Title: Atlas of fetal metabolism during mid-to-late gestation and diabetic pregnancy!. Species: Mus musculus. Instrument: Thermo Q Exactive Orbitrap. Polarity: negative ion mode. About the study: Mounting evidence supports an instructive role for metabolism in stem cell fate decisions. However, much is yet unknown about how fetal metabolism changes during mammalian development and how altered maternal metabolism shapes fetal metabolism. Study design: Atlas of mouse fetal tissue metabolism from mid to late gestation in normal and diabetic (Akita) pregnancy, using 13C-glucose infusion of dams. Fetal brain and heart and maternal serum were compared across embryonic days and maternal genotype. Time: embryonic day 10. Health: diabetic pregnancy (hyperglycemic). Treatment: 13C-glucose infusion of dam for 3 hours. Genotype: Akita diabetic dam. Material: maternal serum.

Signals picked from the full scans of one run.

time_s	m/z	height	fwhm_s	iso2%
381	245.113	1.3e5	20	-
381	193.034	7.4e4	29	-
381	175.060	6.5e4	29	-
381	348.138	6.1e4	26	-
381	154.946	5.9e4	48	-
381	185.005	5.7e4	23	-
381	167.010	4.4e4	32	-
381	173.956	4.0e4	48	-
381	343.121	3.5e4	19	-
381	257.075	3.4e4	16	-
381	334.197	3.0e4	13	-
381	224.998	3.0e4	16	-
381	135.010	2.3e4	19	-
381	131.081	1.9e4	13	-
381	345.127	1.6e4	16	-
384	195.074	1.3e5	20	-
384	103.002	1.2e5	39	-
384	308.994	8.5e4	26	-
384	341.120	8.1e4	16	-
384	133.013	7.6e4	38	-
384	334.990	7.3e4	36	-
384	184.966	5.9e4	52	-
384	340.985	5.2e4	20	-
384	316.979	4.4e4	39	-
384	188.938	4.1e4	52	-
384	384.179	3.5e4	20	-
384	262.122	3.1e4	19	-
384	235.066	3.0e4	16	-
384	405.151	2.9e4	20	-
384	168.040	2.7e4	23	-
384	333.994	2.3e4	26	-
384	192.086	2.1e4	19	-
384	336.988	2.0e4	16	-
384	311.002	1.7e4	42	-
384	328.924	1.6e4	39	-
388	303.057	4.0e5	20	5
388	189.001	1.6e5	13	-
388	173.081	5.9e4	26	-
388	167.011	5.8e4	26	-
388	228.994	5.4e4	13	-
